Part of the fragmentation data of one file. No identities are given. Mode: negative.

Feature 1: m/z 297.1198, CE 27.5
59.0127/1.00
71.0127/0.37
73.0285/0.04
85.0285/0.09
89.0234/0.30
101.0235/0.19
113.0236/0.12
119.0342/0.12
135.0657/0.09
161.0452/0.11
179.0558/0.09
237.0982/0.15
297.1201/0.26

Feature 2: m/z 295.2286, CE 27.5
57.0333/0.02
59.0126/0.17
69.8952/0.04
71.0124/0.02
121.0287/0.01
155.1434/0.02
161.0460/0.01
171.1023/0.24
183.1021/0.02
195.1390/0.04
251.2390/0.02
277.2180/0.31
278.2211/0.02
295.2285/1.00

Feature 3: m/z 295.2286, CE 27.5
57.0333/0.02
59.0126/0.17
69.8952/0.04
71.0124/0.02
121.0287/0.01
155.1434/0.02
161.0460/0.01
171.1023/0.24
183.1021/0.02
195.1390/0.04
251.2390/0.02
277.2180/0.31
278.2211/0.02
295.2285/1.00

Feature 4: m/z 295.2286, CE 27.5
59.0127/0.16
71.0128/0.02
101.0234/0.01
113.0966/0.01
195.1389/0.34
196.1428/0.02
225.1503/0.01
277.2180/0.36
278.2220/0.03
295.2287/1.00

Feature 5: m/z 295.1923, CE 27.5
59.0127/0.83
71.0127/0.09
97.0650/0.23
101.0235/0.07
161.0455/0.05
169.1230/0.09
181.1228/0.05
197.1184/1.00
198.1221/0.06
211.1335/0.13
235.0833/0.08
249.1863/0.07
277.1814/0.42
295.1924/0.68

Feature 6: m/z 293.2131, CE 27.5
57.0334/0.07
59.0126/0.05
69.9759/0.01
96.9591/0.03
111.0807/0.01
127.1121/0.21
153.1283/0.04
165.0915/0.01
181.1228/0.02
221.1542/0.02
236.1062/0.01
249.2220/0.04
275.2032/0.01
293.2129/1.00

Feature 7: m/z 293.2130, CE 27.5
57.0334/0.04
59.0127/0.02
97.0649/0.01
109.0650/0.01
113.0964/0.18
114.0998/0.01
139.1123/0.02
167.1074/0.03
177.1290/0.01
179.1073/0.02
195.1390/0.04
249.2224/0.02
275.2014/0.01
293.2131/1.00

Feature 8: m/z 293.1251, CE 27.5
59.0126/0.33
71.0127/0.19
72.9919/0.02
85.0284/0.05
85.0648/0.14
87.0079/0.02
89.0235/0.18
101.0236/0.12
113.0237/0.08
113.0602/0.03
115.0756/0.02
119.0342/0.08
131.0708/0.56
293.1250/1.00

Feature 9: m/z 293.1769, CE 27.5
71.0127/0.08
177.0920/0.04
192.1155/0.06
205.1236/0.05
220.1470/0.47
221.1547/1.00
222.1583/0.06
236.1057/0.70
237.1095/0.04
293.1771/0.12

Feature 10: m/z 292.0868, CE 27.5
59.0126/0.04
68.0243/1.00
264.2053/0.05

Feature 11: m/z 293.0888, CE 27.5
59.0126/0.82
71.0127/0.84
72.9920/0.07
73.0284/0.50
83.0127/0.08
85.0284/0.24
89.0234/0.40
101.0235/0.46
103.0391/0.13
113.0235/0.27
119.0340/0.14
131.0343/0.78
161.0450/0.23
293.0887/1.00

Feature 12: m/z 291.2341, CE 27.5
58.0048/0.08
59.0127/0.05
71.0126/0.04
73.0284/0.71
84.0206/0.07
97.0649/0.04
111.0806/0.04
125.0600/0.05
139.0761/0.06
255.2119/0.04
261.2227/0.06
263.2383/0.10
273.2232/0.28
291.2334/1.00

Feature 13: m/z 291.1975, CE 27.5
73.0284/0.53
291.1973/1.00

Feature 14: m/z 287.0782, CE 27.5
69.0335/0.04
123.0081/0.07
124.0161/0.28
125.0238/1.00
287.0773/0.07

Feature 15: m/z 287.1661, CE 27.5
115.0543/0.03
117.0702/1.00
118.0737/0.04
125.0965/0.11
287.1661/0.76

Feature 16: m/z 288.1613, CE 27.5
59.0127/0.01
93.0335/0.01
108.0447/0.04
109.0287/0.04
134.0241/0.36
135.0323/0.07
136.0398/0.32
137.0238/0.02
149.0481/0.01
176.0349/0.05
288.1613/1.00

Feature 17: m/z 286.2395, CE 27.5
59.0126/0.01
70.0286/0.01
74.0600/0.02
117.0702/0.10
118.0502/0.01
125.0237/0.01
125.0964/0.01
240.2337/0.03
242.2129/0.02
268.2277/0.01
286.2395/1.00

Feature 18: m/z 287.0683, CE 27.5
57.0334/0.04
83.0129/0.05
125.0237/0.41
149.0240/0.04
160.0069/0.04
173.0352/0.05
183.0564/0.11
187.0400/0.04
200.0474/0.04
215.0463/0.36
228.0428/0.06
243.0768/0.04
259.0622/0.05
287.0683/1.00

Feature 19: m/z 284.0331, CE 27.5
107.0130/0.04
132.0210/0.04
135.0082/0.03
183.0449/0.06
185.0242/0.04
211.0400/0.05
227.0351/0.69
228.0387/0.04
255.0304/1.00
256.0356/0.09
284.0333/1.00

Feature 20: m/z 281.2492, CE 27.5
281.2493/1.00

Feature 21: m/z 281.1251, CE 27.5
59.0127/1.00
71.0127/0.67
73.0284/0.13
83.0129/0.08
85.0284/0.23
89.0234/0.37
99.0077/0.07
101.0236/0.56
113.0237/0.28
119.0341/0.14
119.0704/0.12
150.0414/0.06
161.0451/0.38
281.1246/0.36

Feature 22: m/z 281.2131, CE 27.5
59.0126/0.17
71.0127/0.02
89.0235/0.01
99.0807/0.02
101.0234/0.01
161.0457/0.01
179.1438/0.01
181.1227/0.01
195.1390/0.18
196.1429/0.01
219.2129/0.01
263.2023/0.18
264.2046/0.01
281.2130/1.00

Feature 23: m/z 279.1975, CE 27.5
59.0127/0.12
71.0127/0.03
75.0074/0.02
96.9592/0.02
101.0232/0.01
121.0288/0.01
181.1219/0.01
195.1391/0.14
223.1339/0.07
228.1373/0.02
235.1336/0.01
256.1320/0.04
261.1870/0.10
279.1976/1.00

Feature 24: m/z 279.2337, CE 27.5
59.0124/0.01
71.0447/0.01
279.2335/1.00

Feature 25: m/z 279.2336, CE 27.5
71.0654/0.01
71.0692/0.01
112.0100/0.01
112.0808/0.01
132.1505/0.01
136.1075/0.01
163.1730/0.01
184.7871/0.01
279.2336/1.00

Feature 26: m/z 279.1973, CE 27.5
57.0333/0.01
59.0127/0.02
71.0128/0.01
96.9593/0.01
97.0650/0.01
123.0809/0.01
125.0966/0.05
135.0805/0.02
141.1279/0.01
185.1181/0.08
197.0608/0.01
197.1183/0.03
235.2076/0.01
279.1973/1.00

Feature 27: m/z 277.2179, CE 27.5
59.0127/0.01
123.0708/0.01
253.0773/0.01
271.9650/0.01
277.2179/1.00

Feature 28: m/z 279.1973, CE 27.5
57.0334/0.03
59.0127/0.06
71.0126/0.01
83.0491/0.02
96.9591/0.01
99.0806/0.23
125.0965/0.02
167.1072/0.03
177.1283/0.01
179.1074/0.02
195.1387/0.03
235.1706/0.02
235.2066/0.02
279.1969/1.00

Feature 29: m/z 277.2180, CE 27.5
59.0126/0.02
71.0127/0.01
275.2002/0.01
277.2179/1.00

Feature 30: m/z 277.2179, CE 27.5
59.0127/0.05
71.0127/0.01
121.0287/0.01
205.1598/0.01
233.2277/0.01
275.2010/0.01
277.2178/1.00

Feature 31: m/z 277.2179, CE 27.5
59.0127/0.08
71.0125/0.01
83.0489/0.01
121.0286/0.01
127.0757/0.01
194.9273/0.01
205.1596/0.01
233.1911/0.01
233.2274/0.01
275.2012/0.01
277.2177/1.00

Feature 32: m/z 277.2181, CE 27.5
59.0126/0.03
259.2078/0.01
275.2020/0.01
277.2179/1.00

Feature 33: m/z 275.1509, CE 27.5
59.0127/0.68
71.0128/0.48
71.0231/0.14
81.0335/0.16
97.0287/0.16
109.0651/0.90
135.0807/0.13
142.0268/0.14
163.1123/0.47
171.1021/0.13
181.1230/0.20
199.1347/0.10
207.1028/1.00
225.1130/0.29

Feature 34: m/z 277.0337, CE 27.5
78.9580/0.39
96.9687/1.00

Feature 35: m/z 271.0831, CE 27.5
59.0126/0.05
71.0127/0.07
72.9920/0.05
99.0079/0.06
109.0650/0.05
112.9872/0.10
125.0601/0.06
137.0598/0.04
142.9980/0.27
153.0552/0.10
173.0088/0.04
174.0166/1.00
175.0207/0.05
193.0503/0.08

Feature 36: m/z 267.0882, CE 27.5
59.0127/0.22
71.0127/0.62
73.0284/1.00
83.0128/0.53
101.0234/0.09
137.0237/0.08
150.0320/0.07
151.0397/0.03
165.0551/0.06
209.0459/0.04
224.0700/0.06
239.0929/0.13
252.0635/0.03
267.0881/0.17

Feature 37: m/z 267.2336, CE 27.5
51.2417/0.01
59.0123/0.01
210.0878/0.01
267.2336/1.00

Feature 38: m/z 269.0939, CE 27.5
109.0286/1.00
269.0931/0.10

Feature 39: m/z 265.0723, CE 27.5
59.0127/0.05
132.0211/0.04
133.0290/0.05
134.0367/0.56
137.0238/0.10
139.0395/0.04
149.0603/0.22
160.0161/0.17
175.0397/0.10
178.0268/0.38
193.0504/1.00
194.0539/0.06
265.0722/0.12

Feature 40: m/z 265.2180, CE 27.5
59.0127/0.02
96.9592/0.04
265.2180/1.00

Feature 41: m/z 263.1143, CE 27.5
59.0126/0.75
71.0127/1.00
73.0284/0.25
83.0129/0.14
85.0285/0.40
89.0234/0.39
95.0129/0.07
99.0080/0.16
101.0235/0.85
113.0235/0.47
119.0343/0.08
159.0291/0.06
161.0450/0.53
263.1129/0.30

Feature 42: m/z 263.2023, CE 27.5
59.0127/0.04
71.0127/0.01
219.2121/0.01
263.2022/1.00

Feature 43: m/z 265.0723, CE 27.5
59.0127/0.05
132.0211/0.04
133.0290/0.05
134.0367/0.56
137.0238/0.10
139.0395/0.04
149.0603/0.22
160.0161/0.17
175.0397/0.10
178.0268/0.38
193.0504/1.00
194.0539/0.06
265.0722/0.12

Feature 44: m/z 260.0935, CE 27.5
95.0129/0.07
107.0130/0.07
108.0208/0.05
109.0287/0.13
111.0080/0.18
123.0081/0.15
124.0160/0.15
125.0240/0.06
135.0082/0.20
147.0322/0.05
152.0111/0.60
153.0190/0.19
162.0194/0.11
260.0934/1.00

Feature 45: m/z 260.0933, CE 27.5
59.0126/0.05
67.0178/0.03
83.0127/0.05
95.0127/0.08
111.0080/0.29
123.0080/0.13
124.0160/0.27
139.0028/0.05
152.0110/1.00
153.0148/0.05
173.0477/0.04
189.0919/0.04
216.1033/0.04
260.0937/0.26

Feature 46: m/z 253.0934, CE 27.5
59.0127/1.00

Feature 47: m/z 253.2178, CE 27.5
59.0126/0.04
253.2177/1.00

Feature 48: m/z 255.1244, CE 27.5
59.0127/0.10
75.0077/0.03
83.0492/0.07
95.0493/0.03
97.0649/0.27
133.1014/0.04
149.0964/0.03
151.1123/1.00
152.1153/0.05
183.1388/0.31
194.9280/0.03
195.1025/0.04
237.1499/0.42
255.1246/0.38

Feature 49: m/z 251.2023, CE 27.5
59.0128/0.05
71.0127/0.02
101.0234/0.01
161.0445/0.01
207.1378/0.01
251.2021/1.00

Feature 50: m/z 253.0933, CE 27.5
59.0127/1.00

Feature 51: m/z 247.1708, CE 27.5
220.1698/0.01
247.1707/1.00

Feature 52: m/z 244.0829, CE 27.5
59.0126/0.08
72.9920/0.53
96.0083/0.11
96.0809/0.12
106.0653/0.16
114.0188/0.11
120.0811/0.07
129.0546/0.09
136.0761/0.15
154.0868/0.41
168.0661/0.38
170.0815/0.11
182.0820/0.35
244.0830/1.00

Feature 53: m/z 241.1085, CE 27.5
169.1230/1.00
170.1265/0.06
184.0403/0.08
186.0317/0.03
197.1182/0.20
198.0560/0.06
199.0637/0.22
215.0715/0.15
224.0716/0.04
241.1085/0.44

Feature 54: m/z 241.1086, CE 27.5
131.0370/0.03
169.1230/1.00
170.1265/0.08
186.0921/0.05
187.0761/0.04
197.1181/0.22
213.0795/0.04
214.0882/0.06
215.0716/0.07
224.0718/0.15
241.1085/0.46

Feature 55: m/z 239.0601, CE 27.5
59.0127/0.24
74.9897/0.09
91.0212/0.10
93.0003/0.04
149.0089/0.04
179.0558/0.17
223.0285/1.00
224.0288/0.14

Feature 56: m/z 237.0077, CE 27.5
71.0127/0.23
74.9899/0.04
87.0077/0.21
105.0007/0.09
115.0029/0.66
120.9957/1.00
129.0188/0.04
148.9909/0.06
237.0078/0.14

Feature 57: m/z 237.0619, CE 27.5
59.0127/0.06
69.9465/0.09
69.9506/0.06
71.0129/0.06
72.9920/0.05
75.0076/0.03
80.9643/0.05
85.0285/0.08
87.0078/1.00
129.0186/0.15
131.0342/0.04
139.0028/0.05
154.9977/0.05
237.0617/0.10

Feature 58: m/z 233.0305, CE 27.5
57.0334/0.05
59.0127/1.00
67.0179/0.04
71.0127/0.18
83.0128/0.03
87.0077/0.07
93.0336/0.17
99.0079/0.06
104.0344/0.05
111.0079/0.06
129.0187/0.11
135.0299/0.04
173.0452/0.20
191.0921/0.07

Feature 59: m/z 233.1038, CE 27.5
59.0127/0.29
74.9896/0.06
93.0002/0.03
93.0336/0.06
134.9933/0.06
149.0091/0.62
150.0087/0.05
161.0635/0.04
173.0452/0.07
217.0722/0.87
218.0736/0.11
233.1037/1.00

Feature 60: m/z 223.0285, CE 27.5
59.0127/0.03
59.9660/0.01
71.0126/0.01
74.9897/0.12
75.9611/0.01
93.0004/0.10
101.0234/0.01
149.0090/0.12
150.0086/0.01
150.9883/0.01
193.0135/0.01
206.9971/0.04
208.0378/0.01
223.0285/1.00

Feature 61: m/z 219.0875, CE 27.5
72.9920/0.22
113.0963/0.13
127.0758/0.07
129.0914/1.00
130.0948/0.06
143.0708/0.44
144.0747/0.03
157.0865/0.32
173.0816/0.06
219.0874/0.79

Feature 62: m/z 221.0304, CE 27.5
57.0334/0.06
59.0126/1.00
71.0127/0.18
72.9918/0.07
73.0284/0.08
85.0283/0.13
87.0078/0.11
97.0286/0.07
99.0077/0.05
101.0234/0.07
113.0235/0.05
129.0188/0.23
141.0186/0.12
161.0452/0.06

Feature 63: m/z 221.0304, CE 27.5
59.0126/1.00
71.0127/0.44
72.9919/0.17
73.0284/0.20
85.0284/0.31
87.0077/0.39
97.0284/0.27
113.0236/0.20
123.0081/0.18
125.0238/0.17
129.0187/0.47
141.0188/0.67
203.0200/0.18
221.0311/0.21

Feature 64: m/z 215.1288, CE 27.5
59.0126/0.02
61.9870/0.03
144.0086/0.10
153.1280/0.35
154.1319/0.03
161.0235/0.02
171.0196/0.02
172.0522/0.03
186.0314/0.04
187.0758/0.03
197.1183/0.21
198.1215/0.02
200.0480/0.06
215.1289/1.00

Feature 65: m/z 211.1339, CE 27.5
67.0178/0.02
69.9347/0.01
83.0492/0.01
85.0647/0.01
125.0965/0.05
167.1437/0.04
211.1339/1.00

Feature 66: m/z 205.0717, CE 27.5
72.9920/0.44
81.0700/0.04
99.0806/0.13
113.0599/0.06
115.0756/1.00
116.0788/0.05
129.0550/0.53
130.0583/0.03
143.0708/0.33
159.0657/0.06
205.0717/0.68

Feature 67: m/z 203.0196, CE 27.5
59.0127/0.10
69.0334/0.76
71.0127/0.52
72.9921/0.10
75.0076/0.08
79.0178/0.08
85.0285/0.11
87.0076/0.14
95.0129/0.11
97.0285/0.91
115.0030/0.12
129.0188/0.10
141.0188/0.25
203.0196/1.00

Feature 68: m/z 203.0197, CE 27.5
69.0335/0.74
71.0127/0.48
72.9922/0.11
85.0286/0.15
87.0077/0.21
95.0129/0.16
97.0286/1.00
99.0078/0.12
113.0237/0.09
115.0029/0.13
123.0081/0.13
129.0184/0.09
141.0188/0.51
203.0197/0.61

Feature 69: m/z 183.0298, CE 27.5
71.0126/0.01
72.9921/0.01
83.0128/0.01
110.0002/0.01
111.0080/0.07
123.0080/0.01
124.0158/0.02
127.0030/0.02
136.9874/0.04
139.0031/0.06
140.0110/0.09
168.0061/0.14
169.0103/0.01
183.0296/1.00

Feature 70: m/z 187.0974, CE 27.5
57.0334/0.04
97.0649/0.10
123.0808/0.05
125.0965/1.00
126.0998/0.08
187.0973/0.53

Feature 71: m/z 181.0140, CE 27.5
109.0287/1.00
110.0320/0.05
137.0238/0.17

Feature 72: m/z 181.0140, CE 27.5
108.0209/0.03
109.0287/1.00
110.0320/0.06
136.0161/0.04
137.0239/0.16

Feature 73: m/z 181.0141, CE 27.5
109.0287/1.00
110.0320/0.06
137.0239/0.16

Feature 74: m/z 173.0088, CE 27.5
57.0334/0.04
67.0178/0.07
71.0127/0.08
73.0284/0.05
85.0284/0.29
93.0336/0.12
99.0078/0.05
111.0079/1.00
111.0443/0.04
112.0113/0.05
129.0186/0.08
142.9978/0.04
154.9981/0.06
173.0087/0.05

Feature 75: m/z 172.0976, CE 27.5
59.0126/0.04
60.9919/0.04
65.0133/0.04
67.0178/0.27
69.0334/0.05
71.0127/0.07
93.0336/1.00
99.0078/0.04
111.0443/0.13
111.0808/0.04
130.0867/0.74
131.0905/0.04
146.0355/0.05
172.0972/0.12

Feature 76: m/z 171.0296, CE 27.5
65.0385/0.08
67.0179/0.04
69.0335/0.08
71.0127/0.08
78.9579/0.06
81.0335/0.21
99.0442/0.04
108.0209/0.07
109.0287/1.00
110.0240/0.05
110.0321/0.06
127.0394/0.64
153.0188/0.04
171.0298/0.13

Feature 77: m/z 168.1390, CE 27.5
58.0287/1.00
125.0243/0.03
168.1387/0.11

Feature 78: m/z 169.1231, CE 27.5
59.0127/0.02
69.0334/0.01
70.9606/0.01
70.9641/0.01
97.0289/0.01
110.0238/0.01
125.0239/0.02
125.0599/0.01
125.0965/0.01
125.9952/0.01
142.0405/0.01
169.1230/1.00

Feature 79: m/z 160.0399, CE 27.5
57.0334/0.07
59.0127/0.32
65.9974/0.88
71.0127/0.25
73.0284/0.17
81.0336/0.06
83.0129/0.10
85.0285/0.44
89.0235/0.10
93.0336/0.62
108.0210/0.05
131.0346/0.24
134.0352/0.06
160.0399/1.00

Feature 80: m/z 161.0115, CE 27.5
57.0334/0.15
59.0127/0.68
71.0127/0.56
73.0284/0.42
81.0335/0.16
83.0128/0.23
85.0285/1.00
89.0234/0.24
120.0083/0.16
131.0344/0.49
133.0162/0.18
134.0354/0.17
135.0082/0.30
161.0116/0.38

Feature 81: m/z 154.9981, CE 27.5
55.0177/1.00
56.0210/0.04
67.0178/0.04
68.0243/0.29
71.0127/0.17
83.0128/0.61
93.0336/0.04
111.0078/0.09
111.0444/0.04
114.0553/0.34
127.0031/0.17
140.0113/0.07
154.9981/0.89

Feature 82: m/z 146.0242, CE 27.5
76.0182/0.18
118.0291/1.00
119.0324/0.08
146.0242/0.56

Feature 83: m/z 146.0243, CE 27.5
76.0182/0.15
85.0285/0.03
102.0552/0.05
118.0291/1.00
119.0324/0.08
146.0242/0.49

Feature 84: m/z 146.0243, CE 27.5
76.0182/0.15
118.0291/1.00
119.0325/0.08
146.0242/0.54

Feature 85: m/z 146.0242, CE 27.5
76.0182/0.10
118.0291/1.00
119.0326/0.05
146.0242/0.62

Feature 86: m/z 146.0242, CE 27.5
76.0182/0.13
118.0291/1.00
119.0323/0.06
146.0242/0.54

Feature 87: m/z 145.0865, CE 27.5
76.0182/0.16
99.0806/0.85
100.0838/0.05
118.0291/1.00
119.0244/0.04
145.0866/0.39

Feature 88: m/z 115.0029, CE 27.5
59.0125/0.05
71.0127/1.00
71.0487/0.04
87.0082/0.04
115.0027/0.15

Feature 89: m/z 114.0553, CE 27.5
59.0127/0.01
66.0338/0.03
71.0127/0.07
71.0491/0.01
73.0396/0.01
86.0238/0.01
87.0078/0.01
112.0394/0.01
114.0553/1.00

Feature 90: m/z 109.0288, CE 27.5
70.9821/0.01
81.0335/0.02
91.0179/0.01
109.0287/1.00

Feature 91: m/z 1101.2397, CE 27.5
243.0302/0.07
255.0303/0.18
271.0254/0.43
272.0299/0.03
300.0282/0.73
301.0333/0.08
345.0623/0.05
579.1368/1.00
580.1401/0.12

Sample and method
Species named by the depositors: Macadamia ternifolia
Mass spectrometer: Q Exactive
Title: Reference metabolome of Macadamia ternifolia, several tissues, redundant spectra removed
